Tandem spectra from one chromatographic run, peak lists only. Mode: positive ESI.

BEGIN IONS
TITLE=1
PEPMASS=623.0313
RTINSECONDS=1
623.029 999
540.005 641
477.989 422
455.987 261
475.992 256
415.974 254
558.016 244
413.987 183
393.973 165
477.005 161
351.958 152
331.952 142
418.964 134
541.007 124
END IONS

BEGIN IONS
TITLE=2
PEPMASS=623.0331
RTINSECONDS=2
623.029 999
540.005 881
477.988 324
558.013 241
475.994 185
455.989 174
331.945 164
541.010 154
351.963 134
329.963 123
415.972 121
413.978 120
300.082 115
289.941 113
END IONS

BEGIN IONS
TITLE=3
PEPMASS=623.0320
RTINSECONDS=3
540.004 999
623.032 731
393.968 509
558.016 429
475.990 372
413.982 222
477.990 197
291.934 169
541.008 169
455.983 154
353.949 148
371.967 148
331.951 142
415.974 134
END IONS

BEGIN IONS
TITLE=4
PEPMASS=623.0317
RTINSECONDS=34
540.006 999
623.032 811
477.983 342
415.971 320
289.942 319
558.015 288
331.955 218
475.998 218
393.966 217
125.991 166
457.986 150
538.003 140
356.974 127
349.957 111
END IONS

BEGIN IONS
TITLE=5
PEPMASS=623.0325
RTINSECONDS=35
623.028 999
540.006 687
477.990 337
558.020 278
455.984 230
413.982 209
351.970 203
478.995 168
127.005 162
414.977 146
331.962 144
346.976 143
493.994 139
393.970 137
END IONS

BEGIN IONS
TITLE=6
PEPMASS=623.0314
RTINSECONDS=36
540.004 999
623.029 877
393.971 725
455.988 385
125.993 359
477.987 312
558.012 274
413.981 255
475.996 255
541.006 244
290.931 191
336.947 190
331.954 178
414.974 169
END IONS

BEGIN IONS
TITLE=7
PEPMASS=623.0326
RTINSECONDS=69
623.036 999
540.004 836
477.991 521
558.019 245
393.972 243
455.990 239
475.995 214
413.983 193
267.942 137
172.906 131
478.993 119
331.951 111
539.896 109
395.211 108
END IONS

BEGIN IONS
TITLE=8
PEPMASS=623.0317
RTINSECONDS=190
540.008 999
623.035 563
477.985 347
291.941 217
269.933 189
455.986 155
541.026 155
475.995 148
246.918 146
457.990 133
558.023 131
184.976 125
443.071 111
439.417 109
END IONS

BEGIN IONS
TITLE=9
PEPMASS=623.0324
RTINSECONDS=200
623.031 999
540.011 599
477.993 335
455.986 183
475.986 174
566.231 152
336.944 148
248.975 144
171.075 142
331.948 138
496.026 137
540.999 137
54.914 129
148.074 129
END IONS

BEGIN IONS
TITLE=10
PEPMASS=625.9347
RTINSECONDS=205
623.033 999
624.027 334
622.029 257
533.118 157
228.133 144
364.153 137
406.125 137
453.271 137
242.148 133
300.147 129
230.164 124
515.698 124
195.089 120
249.122 120
END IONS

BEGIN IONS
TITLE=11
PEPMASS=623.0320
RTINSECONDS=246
623.029 999
540.007 603
477.989 449
455.986 342
558.011 325
475.993 267
351.960 246
413.976 239
371.971 204
227.986 199
288.144 170
290.927 168
541.011 155
285.952 134
END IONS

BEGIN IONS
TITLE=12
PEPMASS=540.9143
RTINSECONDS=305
352.947 999
354.946 897
381.030 833
379.033 830
210.067 394
540.912 350
153.002 323
380.035 278
382.036 236
200.956 199
538.914 172
353.949 157
182.071 129
211.074 126
END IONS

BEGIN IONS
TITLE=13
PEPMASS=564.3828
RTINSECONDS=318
393.091 999
123.087 778
516.555 752
365.079 739
418.825 739
443.945 739
289.992 713
503.246 713
297.018 687
397.260 648
511.611 648
292.126 635
252.080 623
377.851 623
END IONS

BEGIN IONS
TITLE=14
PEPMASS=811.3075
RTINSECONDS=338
425.136 999
426.139 266
427.137 150
409.161 124
428.141 64
740.963 32
252.794 31
417.894 31
184.079 30
696.979 30
425.380 29
519.152 29
660.222 29
793.841 29
END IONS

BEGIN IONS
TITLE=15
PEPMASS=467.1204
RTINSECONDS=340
409.161 999
410.162 186
170.123 124
169.964 118
286.056 114
333.992 112
219.035 110
307.013 106
289.022 104
362.970 104
337.974 102
163.075 100
253.246 98
379.051 90
END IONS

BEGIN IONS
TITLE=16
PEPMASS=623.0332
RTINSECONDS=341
623.029 999
409.161 800
621.420 410
393.972 377
540.005 329
331.959 314
558.023 314
477.995 311
541.002 260
411.172 241
476.048 202
291.946 196
564.020 193
359.216 190
END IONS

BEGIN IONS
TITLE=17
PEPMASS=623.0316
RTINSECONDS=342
623.032 999
540.007 504
621.407 460
477.985 414
409.165 390
558.012 256
250.974 233
413.976 221
620.409 210
335.986 207
541.007 201
117.092 198
469.001 198
478.989 198
END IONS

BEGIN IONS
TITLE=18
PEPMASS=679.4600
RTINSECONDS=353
679.458 999
262.980 113
218.917 108
224.973 97
172.989 87
641.056 87
572.007 83
595.792 83
109.101 81
432.085 81
561.888 81
166.989 80
175.956 78
257.111 78
END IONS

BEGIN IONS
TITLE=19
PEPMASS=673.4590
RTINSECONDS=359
359.217 999
341.208 336
360.220 327
334.985 270
317.205 255
333.984 229
610.786 157
343.213 153
336.186 146
377.219 144
357.204 142
335.024 137
278.976 135
380.000 135
END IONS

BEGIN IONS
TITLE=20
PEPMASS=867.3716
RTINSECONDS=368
453.166 999
454.170 239
455.171 169
437.196 115
454.262 49
606.544 49
535.144 49
438.187 46
809.646 44
435.032 42
377.809 40
600.498 37
169.017 35
456.170 35
END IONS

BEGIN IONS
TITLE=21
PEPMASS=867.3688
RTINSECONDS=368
453.167 999
454.172 408
437.191 296
455.168 291
456.173 159
196.775 122
774.453 106
178.082 105
218.923 103
484.911 96
863.003 96
349.138 94
454.037 94
266.956 92
END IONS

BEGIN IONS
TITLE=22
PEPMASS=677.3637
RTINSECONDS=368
437.193 999
260.167 371
438.196 335
439.203 178
209.115 133
183.110 129
438.068 126
135.083 100
351.061 98
618.978 95
255.233 91
491.142 91
395.989 89
468.962 87
END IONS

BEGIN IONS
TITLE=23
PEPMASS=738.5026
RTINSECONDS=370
437.192 999
738.510 533
438.199 355
307.995 315
262.249 306
165.943 275
325.168 262
551.476 258
238.845 253
606.990 253
697.488 244
599.481 240
480.173 231
424.995 226
END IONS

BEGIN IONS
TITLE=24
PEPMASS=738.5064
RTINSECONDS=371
738.508 999
437.194 606
164.033 398
155.110 378
438.200 378
203.057 303
316.152 283
404.828 263
437.273 263
551.486 263
568.542 263
609.387 263
679.028 258
622.059 248
END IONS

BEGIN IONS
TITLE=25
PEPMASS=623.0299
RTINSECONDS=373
623.034 999
540.005 559
558.020 269
475.997 244
413.977 239
541.011 223
537.999 218
270.986 212
415.971 209
541.048 207
307.958 193
477.988 193
395.966 191
559.026 191
END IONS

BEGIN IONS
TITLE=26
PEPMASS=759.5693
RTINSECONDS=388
184.075 999
173.133 151
185.079 123
338.863 111
519.243 111
194.194 106
371.151 99
497.351 99
596.108 95
146.980 94
661.837 88
405.000 87
276.935 85
179.111 83
END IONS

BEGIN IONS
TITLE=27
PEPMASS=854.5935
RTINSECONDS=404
854.589 999
707.990 566
810.568 527
437.199 480
809.569 464
798.996 457
767.092 433
599.481 417
554.117 409
794.620 385
735.314 378
402.216 370
110.024 362
341.220 354
END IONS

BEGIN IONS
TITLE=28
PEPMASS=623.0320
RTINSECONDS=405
540.007 999
623.033 829
541.009 325
477.990 318
393.967 299
475.997 280
331.952 274
115.087 258
289.948 255
321.209 255
621.422 246
413.978 236
205.190 224
327.028 221
END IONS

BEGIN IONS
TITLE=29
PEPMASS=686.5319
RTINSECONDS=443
390.298 999
319.223 386
391.298 224
320.223 116
392.299 110
683.433 82
369.172 79
390.365 60
351.168 59
654.437 59
390.037 54
390.140 54
254.167 53
391.364 52
END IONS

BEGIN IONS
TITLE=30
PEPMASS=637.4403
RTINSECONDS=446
341.207 999
342.208 324
342.021 101
319.224 100
340.057 96
173.005 93
264.274 91
185.079 75
247.206 74
339.107 73
377.983 69
344.407 67
434.240 67
254.164 66
END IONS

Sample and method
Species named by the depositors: Homo sapiens
Mass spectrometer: maXis
Preparation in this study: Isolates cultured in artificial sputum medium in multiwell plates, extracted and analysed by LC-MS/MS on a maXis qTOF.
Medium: artificial sputum medium
Material: culture
Data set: CF Strains ASM Media
Tags: Cystic Fibrosis, isolates, pathogen
